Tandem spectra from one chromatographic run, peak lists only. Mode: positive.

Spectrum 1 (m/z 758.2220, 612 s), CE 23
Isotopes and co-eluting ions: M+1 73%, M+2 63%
299.0616 100
429.0885 67
503.1076 60
355.0700 49
415.0364 41
359.0283 37
281.0509 34
184.0735 20
221.0844 15
202.0778 15

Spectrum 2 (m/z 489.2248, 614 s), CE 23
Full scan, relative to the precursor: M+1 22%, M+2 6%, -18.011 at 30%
489.2251 100
202.0780 6
433.2496 3
377.1879 2
388.9592 1
111.9132 1
176.1009 1
403.4169 1
64.9380 1
61.0399 1

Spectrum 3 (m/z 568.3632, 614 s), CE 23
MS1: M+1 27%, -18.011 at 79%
202.0776 100
378.6552 24
376.1391 24
255.8624 23
64.9777 22
191.0805 21

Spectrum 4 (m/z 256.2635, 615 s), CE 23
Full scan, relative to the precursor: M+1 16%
256.2632 100
202.0780 1

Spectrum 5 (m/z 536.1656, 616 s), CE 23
299.0617 100
202.0775 77
415.0362 32
281.0508 21
186.0021 19
503.1074 18
203.0825 18
341.0175 16
141.9143 15

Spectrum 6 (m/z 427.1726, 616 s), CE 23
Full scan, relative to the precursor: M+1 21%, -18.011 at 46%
427.1725 100
202.0774 9
108.0251 3
357.2286 3
205.1104 3
69.0840 3
206.2538 3
186.0703 3
160.9937 3

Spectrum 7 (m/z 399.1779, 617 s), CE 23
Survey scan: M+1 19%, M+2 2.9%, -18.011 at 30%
399.1776 100
134.1175 2
202.0777 2
116.1068 1
381.3564 1
380.3515 1

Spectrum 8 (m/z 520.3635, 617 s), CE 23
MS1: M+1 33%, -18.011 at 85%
202.0779 100
76.8514 22
81.3014 21
338.7822 20
90.6839 20
208.6103 20
61.6665 20
85.6254 18

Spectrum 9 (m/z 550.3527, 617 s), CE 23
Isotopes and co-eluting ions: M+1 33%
202.0779 100
192.9241 31
149.9277 25
67.9892 23
120.1197 22
369.7098 21
135.8887 20

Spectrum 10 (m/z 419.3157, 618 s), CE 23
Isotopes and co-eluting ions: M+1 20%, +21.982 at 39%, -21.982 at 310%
202.0779 100
363.1722 44
209.1166 30
126.9389 28
169.8308 28
134.1519 28
168.0302 28
396.0229 28
366.2733 24

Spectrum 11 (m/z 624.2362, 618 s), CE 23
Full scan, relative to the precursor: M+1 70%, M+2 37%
202.0775 100
295.1035 91
221.0842 37
308.9083 35
203.0825 35
308.9335 34
459.7955 28
122.1014 28
255.7373 26

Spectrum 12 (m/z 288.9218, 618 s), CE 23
202.0777 100
220.9343 64
90.9767 54
239.1130 26
106.0623 21
212.8395 18
212.1978 18
132.1138 17

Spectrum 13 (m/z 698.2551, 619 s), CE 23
509.4557 100
102.1277 91
202.0779 70
537.4871 60
369.1224 45
295.1024 38
239.0954 36
481.4265 36
397.3307 35
425.3635 34

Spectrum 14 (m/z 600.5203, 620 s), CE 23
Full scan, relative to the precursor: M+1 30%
202.0778 100
177.1127 24
107.9683 20
118.9083 19
436.0990 18
199.2360 18

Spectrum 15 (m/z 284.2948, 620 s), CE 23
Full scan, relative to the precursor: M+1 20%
284.2946 100
202.0775 1

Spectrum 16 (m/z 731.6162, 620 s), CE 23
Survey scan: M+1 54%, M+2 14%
731.6155 100
202.0777 2
184.0734 1

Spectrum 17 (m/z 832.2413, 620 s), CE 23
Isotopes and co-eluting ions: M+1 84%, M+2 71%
355.0699 100
299.0627 30
202.0774 28
429.0897 20
221.0850 18
415.0371 16
239.0953 15
359.0292 13
503.1075 13
281.0518 12

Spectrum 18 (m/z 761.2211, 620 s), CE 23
184.0733 100
202.0777 11
299.0624 8
301.0598 6
185.0771 5
300.0629 5
357.0691 5
506.1061 4
361.0269 4
417.0344 4

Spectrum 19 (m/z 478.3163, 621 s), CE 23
202.0781 100
128.1493 25
282.2072 23
230.8947 22
115.0512 19

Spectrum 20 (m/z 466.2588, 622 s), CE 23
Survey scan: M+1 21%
202.0770 100
111.8976 23
437.3628 21
239.2207 19
84.9197 19
319.9034 19

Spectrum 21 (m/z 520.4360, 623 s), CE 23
202.0775 100
300.0623 21
133.1135 18
321.6747 17
395.3192 17
153.9266 17

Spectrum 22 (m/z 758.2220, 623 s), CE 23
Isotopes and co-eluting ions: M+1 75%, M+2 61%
299.0616 100
429.0885 62
503.1073 60
355.0699 43
415.0365 42
281.0509 34
359.0277 33
239.0948 21
184.0731 17
221.0839 16

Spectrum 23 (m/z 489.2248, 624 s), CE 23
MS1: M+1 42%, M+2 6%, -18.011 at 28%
489.2254 100
202.0777 6
433.2509 2
377.1866 2
418.9958 2
203.0802 1
166.7910 1
171.8646 1
319.7606 1
256.7388 1

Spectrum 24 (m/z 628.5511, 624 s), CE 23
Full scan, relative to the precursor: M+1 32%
202.0778 100
256.9809 19
72.0990 17
154.8313 17
259.7460 16
593.7659 16

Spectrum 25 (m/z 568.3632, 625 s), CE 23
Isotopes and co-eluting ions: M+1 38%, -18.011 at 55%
202.0779 100
65.0980 25
153.8357 24
353.2362 24
403.1997 23
131.8326 22
136.8660 22
475.5254 22
283.9099 21
511.2393 21

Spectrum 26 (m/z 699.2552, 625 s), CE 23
102.1277 100
509.4568 85
537.4837 53
202.0779 44
397.3314 33
425.3617 32
295.1031 25
453.3945 21
239.0949 21
643.5907 21

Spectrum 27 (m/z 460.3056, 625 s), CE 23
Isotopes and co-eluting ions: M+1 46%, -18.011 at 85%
202.0777 100
190.8727 26
109.0545 23
82.8941 21
194.9780 20
428.9283 20
139.1787 20
333.0196 19
421.3550 19

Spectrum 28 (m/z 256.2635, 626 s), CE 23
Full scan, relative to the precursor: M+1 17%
256.2631 100

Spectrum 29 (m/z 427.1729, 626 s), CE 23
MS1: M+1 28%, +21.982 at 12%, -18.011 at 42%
427.1725 100
202.0773 15
57.0698 3
81.0697 3
74.0811 3

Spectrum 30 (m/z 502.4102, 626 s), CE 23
202.0777 100
299.0615 70
415.0367 45
281.0511 32
203.0810 20
355.4233 20
390.8552 19
130.9034 18
98.9791 17
149.9191 17

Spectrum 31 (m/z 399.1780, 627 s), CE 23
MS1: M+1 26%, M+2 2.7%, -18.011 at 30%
399.1776 100
134.1173 2
202.0776 2
116.1068 1
380.3530 1
381.3555 1
57.0699 1

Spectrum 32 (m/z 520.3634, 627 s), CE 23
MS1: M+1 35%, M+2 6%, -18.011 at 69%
202.0776 100
146.0956 20
380.4315 20
440.1147 18
520.3625 18
253.1255 17
125.9272 17
311.6598 15

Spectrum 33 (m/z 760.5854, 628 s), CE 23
184.0733 100
760.5831 27
299.0614 27
505.1063 22
301.0589 15
431.0864 13
202.0783 13
300.0621 12
429.0901 10
281.0520 10

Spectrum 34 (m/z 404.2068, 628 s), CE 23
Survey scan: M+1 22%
202.0775 100
404.2043 23
136.9881 23
65.0561 19
95.9813 18

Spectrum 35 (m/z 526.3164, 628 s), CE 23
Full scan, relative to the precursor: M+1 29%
202.0772 100
327.2022 34
441.2251 29
133.0859 28
115.0313 20
397.8187 20
81.0800 19
104.0032 18
199.0505 17
62.9069 17

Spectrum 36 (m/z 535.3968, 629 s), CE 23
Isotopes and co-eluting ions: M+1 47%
535.3965 100
202.0778 5
299.0620 5
281.0524 2
415.0368 2
203.0815 2
100.1217 2
272.9845 1
106.0613 1
135.0557 1

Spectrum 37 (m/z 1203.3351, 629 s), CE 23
355.0700 100
299.0613 57
429.0897 52
239.0950 44
359.0283 43
221.0844 41
356.0696 37
225.0427 37
430.0886 35
415.0373 33

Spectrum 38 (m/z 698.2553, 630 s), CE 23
102.1278 100
509.4569 94
295.1038 69
202.0779 64
369.1226 55
239.0951 54
481.4246 47
537.4876 41
397.3316 41
299.0621 36

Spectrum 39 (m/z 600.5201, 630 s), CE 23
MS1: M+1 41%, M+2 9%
202.0780 100
415.2533 33
543.6553 27
155.0296 24
477.0891 23
283.2484 23
197.8273 21

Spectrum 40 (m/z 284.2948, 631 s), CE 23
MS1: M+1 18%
284.2945 100
202.0775 1

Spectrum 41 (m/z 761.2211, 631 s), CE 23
184.0732 100
202.0781 10
299.0624 10
431.0882 6
506.1067 6
301.0596 6
505.1062 6
281.0516 5
432.0868 5
283.0488 5

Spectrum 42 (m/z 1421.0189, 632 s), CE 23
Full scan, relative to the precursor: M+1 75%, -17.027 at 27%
577.5190 100
575.5018 87
202.0778 83
549.4868 26
603.5341 24
292.8057 19
225.8035 19
746.7231 18
481.8854 18
349.3664 18

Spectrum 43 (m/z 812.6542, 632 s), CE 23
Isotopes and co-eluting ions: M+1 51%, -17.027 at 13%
207.9980 100
202.0774 43
184.0738 41
102.1279 31
627.5321 26
605.5499 21
541.4932 10
778.3138 10
486.0609 9
91.9501 9

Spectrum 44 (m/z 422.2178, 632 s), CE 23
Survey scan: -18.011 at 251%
202.0778 100
363.7903 24
134.1438 23
66.0169 22
53.8916 21
403.7146 19

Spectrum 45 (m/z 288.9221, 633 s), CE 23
202.0776 100
90.9767 41
220.9340 39
149.8495 21
239.1134 21
179.9200 18
80.9727 17
274.1087 16

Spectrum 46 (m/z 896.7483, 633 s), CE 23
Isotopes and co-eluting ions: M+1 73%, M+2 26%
102.1277 100
202.0780 33
896.7411 21
599.5041 13
601.5186 8
342.8483 7
464.7921 7
153.0023 7
836.9354 6
304.2664 6

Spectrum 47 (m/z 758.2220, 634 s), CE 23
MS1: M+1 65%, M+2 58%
299.0617 100
429.0883 72
503.1070 59
415.0367 45
359.0286 40
355.0698 38
281.0512 38
184.0734 18
239.0950 18
221.0843 17

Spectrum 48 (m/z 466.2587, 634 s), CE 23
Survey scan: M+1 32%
202.0776 100
66.7618 20
76.4785 19
98.4613 19
54.9234 18
55.6384 18
104.7733 17
129.8015 17
224.4956 17

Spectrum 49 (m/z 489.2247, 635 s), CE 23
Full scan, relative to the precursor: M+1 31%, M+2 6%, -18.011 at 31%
489.2249 100
202.0778 6
377.1875 3
433.2512 3
400.9841 2
126.0007 1
418.9969 1
334.8930 1
277.2044 1
337.4110 1

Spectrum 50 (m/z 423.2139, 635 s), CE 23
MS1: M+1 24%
423.2141 100
202.0775 9
89.0596 2
203.0814 1
235.1821 1
130.0764 1

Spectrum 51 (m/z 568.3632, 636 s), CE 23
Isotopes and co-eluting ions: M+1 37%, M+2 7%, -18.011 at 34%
202.0776 100
372.9643 20
176.0158 18
202.0551 17
102.0868 17

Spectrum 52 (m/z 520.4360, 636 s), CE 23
202.0778 100
354.8529 24
281.9940 24
344.0735 24
79.0252 24
317.2539 22
203.0805 22
398.1240 21
143.8481 21
173.0555 20

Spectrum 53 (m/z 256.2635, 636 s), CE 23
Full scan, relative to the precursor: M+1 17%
256.2632 100
202.0778 1

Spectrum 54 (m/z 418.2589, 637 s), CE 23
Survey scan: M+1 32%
202.0780 100
143.6532 24
132.7192 23
84.6833 22
162.1942 21
81.1924 20
302.4233 20
53.4763 20

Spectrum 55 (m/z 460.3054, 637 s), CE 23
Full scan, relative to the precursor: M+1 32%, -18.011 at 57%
202.0778 100
431.4054 19
426.1797 18
293.0808 18
57.0005 18
421.1683 16
438.2132 16
301.0200 16
338.7253 15
334.0587 15

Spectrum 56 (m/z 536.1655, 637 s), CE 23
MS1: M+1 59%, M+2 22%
202.0779 100
299.0627 92
281.0513 37
415.0356 32
92.0426 18
141.0406 18
280.9776 17
198.1614 16
210.2410 16
74.9118 16

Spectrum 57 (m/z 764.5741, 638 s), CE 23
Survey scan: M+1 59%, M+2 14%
102.1277 100
663.4556 22
202.0781 22
465.3936 19
607.3908 16
603.5353 9
395.2817 6
626.8525 6
131.8362 5

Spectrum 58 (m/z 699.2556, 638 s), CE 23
102.1277 100
202.0773 57
509.4565 45
510.4609 25
537.4867 25
397.3308 21
239.0944 16
295.1024 13
221.0843 13
481.4264 13

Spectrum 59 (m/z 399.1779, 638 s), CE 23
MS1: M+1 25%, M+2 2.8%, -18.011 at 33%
399.1776 100
134.1175 2
202.0774 2
116.1068 1
380.3515 1
381.3542 1

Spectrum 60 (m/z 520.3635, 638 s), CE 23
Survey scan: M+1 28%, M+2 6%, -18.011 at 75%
202.0779 100
264.2686 28
96.0937 26
493.2006 25
84.9765 24
371.8147 23
355.0001 23
61.0148 23
108.9231 23
96.1207 23

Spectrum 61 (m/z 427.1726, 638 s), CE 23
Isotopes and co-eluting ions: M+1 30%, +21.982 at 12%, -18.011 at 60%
427.1725 100
202.0779 18
380.8029 3
334.1234 3
246.9383 3
309.8678 3
122.0966 2

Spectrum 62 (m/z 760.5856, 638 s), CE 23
184.0733 100
299.0616 36
505.1061 22
301.0585 20
760.5836 15
281.0511 14
431.0865 14
300.0624 13
202.0780 13
355.0706 11

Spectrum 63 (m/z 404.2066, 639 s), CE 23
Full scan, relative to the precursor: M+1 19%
202.0779 100
237.1120 28
73.0012 24
214.0664 22
98.8652 21
232.9248 19
117.0018 19

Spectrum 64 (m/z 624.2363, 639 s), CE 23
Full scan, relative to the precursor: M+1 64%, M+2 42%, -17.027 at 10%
202.0774 100
239.0948 36
295.1032 25
513.9893 24
369.1220 20
434.2819 18
246.9038 18
74.9775 17
84.9538 17
244.8528 16

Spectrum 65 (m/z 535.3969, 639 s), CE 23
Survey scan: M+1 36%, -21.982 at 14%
535.3961 100
202.0770 6
299.0615 3
281.0507 2
503.1083 2
352.8258 2
129.1594 2
431.9988 2
202.0667 1

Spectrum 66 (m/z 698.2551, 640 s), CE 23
202.0777 100
509.4571 87
295.1024 82
102.1278 80
369.1220 56
221.0845 56
537.4874 42
397.3317 41
239.0954 40
453.3952 40

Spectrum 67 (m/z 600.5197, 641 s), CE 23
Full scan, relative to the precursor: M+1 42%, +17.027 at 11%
202.0778 100
405.0742 24
133.0864 23
416.1442 23
246.0947 22

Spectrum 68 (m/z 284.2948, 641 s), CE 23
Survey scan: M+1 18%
284.2945 100
202.0777 1

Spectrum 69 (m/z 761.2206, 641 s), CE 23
184.0734 100
202.0783 13
299.0623 9
300.0621 8
506.1059 7
430.0902 7
431.0867 6
417.0367 5
355.0702 5
416.0364 5

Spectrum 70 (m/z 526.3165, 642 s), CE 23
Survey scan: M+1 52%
202.0776 100
441.2243 40
327.2015 36
299.9768 22
133.0859 22
129.1218 20
380.7398 17
289.9435 17
176.8143 16

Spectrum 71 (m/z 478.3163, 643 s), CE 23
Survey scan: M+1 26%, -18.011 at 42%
202.0774 100
476.5746 26
422.6517 23
420.8169 21

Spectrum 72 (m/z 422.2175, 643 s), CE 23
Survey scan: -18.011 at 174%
202.0782 100
203.0824 24
145.6651 20
80.9574 17
83.2839 16
64.6038 16
101.5686 16
311.5213 15
89.2710 15
91.4077 15

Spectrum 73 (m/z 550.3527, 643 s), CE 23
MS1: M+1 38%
202.0773 100
128.8790 21
319.8722 20
264.1208 20
375.4566 20
91.8595 19
151.0930 19
376.7794 18

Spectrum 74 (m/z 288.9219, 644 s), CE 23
202.0775 100
220.9347 70
90.9766 48
216.8580 23
167.0851 16

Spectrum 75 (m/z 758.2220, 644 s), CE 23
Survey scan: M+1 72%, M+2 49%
299.0616 100
429.0892 66
503.1071 61
355.0700 44
415.0364 43
281.0508 38
359.0283 34
239.0949 20
184.0733 17
202.0780 17

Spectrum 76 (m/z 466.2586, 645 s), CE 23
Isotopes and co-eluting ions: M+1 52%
202.0778 100
93.9720 18
279.0789 17
149.9617 17
137.9002 16
109.0071 15
101.9468 15
125.1024 14

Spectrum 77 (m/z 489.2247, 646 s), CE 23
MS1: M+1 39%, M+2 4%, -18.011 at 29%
489.2252 100
202.0773 6
433.2490 2
400.9863 1
377.1877 1
434.3239 1
105.9556 1
331.1239 1
202.0672 1
230.2709 1

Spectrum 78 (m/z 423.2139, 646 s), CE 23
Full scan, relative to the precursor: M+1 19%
423.2140 100
202.0776 5
396.4864 1
89.0598 1
231.9840 1
332.0102 1
181.8495 1
380.9724 1
250.9385 1
68.8882 1

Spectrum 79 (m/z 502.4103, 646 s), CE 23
202.0777 100
415.0357 71
299.0619 38
293.0797 21
281.0512 19
354.3351 17

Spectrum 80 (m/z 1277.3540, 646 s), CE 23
355.0704 100
299.0617 67
429.0872 50
221.0842 49
356.0714 37
202.0782 36
357.0685 35
430.0904 33
359.0291 33
239.0956 32

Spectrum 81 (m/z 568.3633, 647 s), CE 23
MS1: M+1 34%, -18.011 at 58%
202.0781 100
150.0961 21
478.8452 19
271.0719 19
67.0275 19
113.0578 18
391.2464 18

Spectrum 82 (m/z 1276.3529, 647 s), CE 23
355.0702 100
429.0888 58
299.0618 55
239.0948 39
359.0294 38
221.0845 34
281.0512 34
225.0430 25
415.0359 19
149.0450 14

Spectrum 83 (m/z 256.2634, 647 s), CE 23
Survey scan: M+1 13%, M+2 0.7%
256.2633 100
256.1859 1

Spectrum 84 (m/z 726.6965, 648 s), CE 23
102.1278 100
202.0776 68
537.4879 52
425.3623 35
453.4312 30
565.5193 26
453.3924 24
321.9886 16
509.4551 16
198.9436 16

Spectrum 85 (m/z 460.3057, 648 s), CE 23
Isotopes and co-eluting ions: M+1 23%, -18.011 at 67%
202.0776 100
77.9329 21
245.2511 20
150.0866 20
104.1394 20
77.9700 20
51.0589 20
201.8703 18

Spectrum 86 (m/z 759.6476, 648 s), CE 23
759.6473 100
299.0617 19
300.0622 10
430.0890 9
429.0887 8
504.1076 7
281.0513 7
355.0700 7
184.0736 6
415.0372 6

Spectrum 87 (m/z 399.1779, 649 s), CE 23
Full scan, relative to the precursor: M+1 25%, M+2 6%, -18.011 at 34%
399.1777 100
134.1175 3
202.0779 1
116.1069 1
380.3523 1
381.3549 1

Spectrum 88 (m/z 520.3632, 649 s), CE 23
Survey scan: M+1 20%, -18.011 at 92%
202.0777 100
484.1245 18
268.7905 16
448.5284 16
100.8696 15
211.1472 15
326.8427 14
94.1122 14
213.0134 14

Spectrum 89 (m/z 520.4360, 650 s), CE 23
202.0780 100
299.0628 21
269.9733 16
193.1882 16
410.3949 16
356.3383 15
325.0342 15

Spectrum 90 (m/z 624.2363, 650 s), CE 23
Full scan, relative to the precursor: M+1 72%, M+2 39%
202.0777 100
369.1213 54
295.1044 45
393.3907 38
396.7856 35
120.8836 33
543.4562 33
160.1339 33
360.0618 32

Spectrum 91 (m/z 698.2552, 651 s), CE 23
102.1276 100
509.4544 53
202.0779 50
295.1032 36
369.1226 36
239.0952 34
221.0846 24
397.3325 21
537.4877 17
299.0624 16

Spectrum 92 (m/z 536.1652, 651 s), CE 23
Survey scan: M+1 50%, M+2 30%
299.0609 100
202.0774 73
503.1075 29
415.0365 26
203.0815 24
281.0511 17
199.9503 15
93.0423 15
120.8865 15
493.9725 14

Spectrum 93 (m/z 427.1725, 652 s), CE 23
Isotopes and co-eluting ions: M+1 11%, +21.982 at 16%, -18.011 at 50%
427.1724 100
202.0779 11
103.0399 3
132.9030 3
163.8974 2

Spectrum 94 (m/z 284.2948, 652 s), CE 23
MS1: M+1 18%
284.2946 100
202.0777 1

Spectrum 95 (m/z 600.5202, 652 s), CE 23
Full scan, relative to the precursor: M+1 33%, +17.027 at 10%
202.0775 100
74.0422 20
89.0598 19
214.1723 18
128.9640 17
283.0793 16

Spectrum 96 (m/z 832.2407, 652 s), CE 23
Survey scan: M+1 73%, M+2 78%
355.0699 100
299.0613 26
202.0778 23
415.0381 16
429.0890 14
239.0954 13
281.0510 13
221.0852 12
489.0554 8
225.0437 7

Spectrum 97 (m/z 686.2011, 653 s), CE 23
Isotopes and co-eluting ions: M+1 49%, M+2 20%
431.0865 100
429.0884 44
357.0680 34
430.0891 27
202.0778 23
355.0709 23
361.0257 22
359.0276 21
356.0715 15
686.2022 15

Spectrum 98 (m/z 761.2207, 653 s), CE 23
184.0732 100
202.0772 16
299.0626 14
300.0633 14
301.0599 8
505.1061 8
432.0887 8
431.0882 7
185.0773 6
506.1074 6

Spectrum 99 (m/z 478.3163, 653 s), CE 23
202.0776 100
114.9565 22
372.7193 20
135.0140 18
349.0494 18
123.8485 17
132.1337 16

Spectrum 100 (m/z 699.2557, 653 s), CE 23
102.1278 100
202.0782 53
509.4558 34
538.4919 25
481.4236 24
425.3636 23
643.5856 20
397.3311 19
537.4854 18
126.8595 16

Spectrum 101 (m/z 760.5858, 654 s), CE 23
184.0732 100
299.0616 43
431.0863 25
505.1062 22
300.0623 17
281.0509 16
202.0773 15
301.0602 15
417.0355 13
361.0282 12

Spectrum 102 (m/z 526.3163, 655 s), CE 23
202.0771 100
327.2018 50
441.2247 50
248.8002 21
117.9541 21
166.0730 20
169.8600 20
372.4261 19
94.9169 19

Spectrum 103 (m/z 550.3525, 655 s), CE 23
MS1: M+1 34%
202.0776 100
203.0822 23
83.9419 20
123.0122 19
62.9980 19

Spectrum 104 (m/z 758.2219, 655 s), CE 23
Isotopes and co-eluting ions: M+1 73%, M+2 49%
299.0618 100
429.0889 64
503.1074 57
359.0284 39
355.0701 38
415.0370 36
281.0507 32
239.0946 19
221.0845 19
184.0734 18

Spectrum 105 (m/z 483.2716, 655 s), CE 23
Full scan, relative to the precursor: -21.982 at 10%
202.0779 100
399.1766 48
467.3568 37
107.9668 28
89.0596 28
376.3937 16
427.1624 16
327.2010 16
82.0782 15

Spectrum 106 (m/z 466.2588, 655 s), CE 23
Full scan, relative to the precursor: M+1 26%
202.0778 100
314.8588 17
149.0619 17
301.7363 17
112.0676 16

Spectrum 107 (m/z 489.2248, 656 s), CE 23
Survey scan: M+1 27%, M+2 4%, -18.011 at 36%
489.2252 100
202.0777 8
433.2502 4
400.9857 2
370.3554 2
71.8919 1
377.1877 1
304.2922 1
79.9633 1
57.0716 1

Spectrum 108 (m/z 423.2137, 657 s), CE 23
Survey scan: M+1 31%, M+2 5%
423.2140 100
202.0776 7
89.0596 3
391.7038 2
251.8270 1
241.1472 1
88.0706 1

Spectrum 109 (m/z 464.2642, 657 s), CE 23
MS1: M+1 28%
202.0776 100
170.1425 23
301.7744 22
165.8530 21
292.3654 20
203.0807 19

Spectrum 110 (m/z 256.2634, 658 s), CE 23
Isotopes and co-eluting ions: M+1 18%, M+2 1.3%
256.2632 100
202.0784 1

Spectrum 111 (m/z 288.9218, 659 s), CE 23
220.9350 100
202.0777 91
90.9766 70
168.8971 28
226.2786 24
203.0821 23
138.0453 22

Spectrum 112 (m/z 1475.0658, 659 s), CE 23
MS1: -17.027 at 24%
603.5356 100
202.0778 45
604.5392 16
983.3221 12

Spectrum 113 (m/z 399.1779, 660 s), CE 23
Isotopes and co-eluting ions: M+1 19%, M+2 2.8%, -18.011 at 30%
399.1777 100
134.1175 2
202.0776 1
381.3556 1
116.1069 1
380.3523 1
57.0698 1

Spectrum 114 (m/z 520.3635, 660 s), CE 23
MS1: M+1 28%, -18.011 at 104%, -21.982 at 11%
202.0776 100
264.2683 39
465.3675 22
190.8315 22
150.8590 22
301.7480 21
279.1684 20
199.2514 19
420.4168 19
210.7636 19

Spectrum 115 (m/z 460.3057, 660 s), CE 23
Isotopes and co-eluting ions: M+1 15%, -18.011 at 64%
202.0779 100
449.9826 19
162.1360 16
90.0264 16
126.0793 14

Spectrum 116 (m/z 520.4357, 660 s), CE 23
202.0777 100
485.1001 26
264.2680 24
368.7472 24
391.8329 22
147.1544 22
59.0907 21

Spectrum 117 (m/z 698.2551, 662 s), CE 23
102.1277 100
202.0772 99
509.4576 96
369.1217 80
295.1040 70
221.0847 59
239.0951 48
537.4887 40
453.3935 35
481.4256 34

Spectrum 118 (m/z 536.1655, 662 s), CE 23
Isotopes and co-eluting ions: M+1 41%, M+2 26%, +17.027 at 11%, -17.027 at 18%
299.0612 100
202.0777 91
415.0369 66
281.0512 30
503.1061 30
273.1924 25
56.9416 24
359.0264 24
315.9560 23
186.2414 21

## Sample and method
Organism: Homo sapiens
Mass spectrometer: Thermo Orbitrap Exploris 240
Sample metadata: strain: HFF-hTERT fibroblasts; material: cultured fibroblast cells; treatment: HCMV infection (TB40/E-GFP); time: 48 hours post infection; sample source: Primary human fibroblast cells (HFF); chromatography: Reversed phase; Phenomenex Kinetex C18 (100 x 2.1mm,2.6um)
Title: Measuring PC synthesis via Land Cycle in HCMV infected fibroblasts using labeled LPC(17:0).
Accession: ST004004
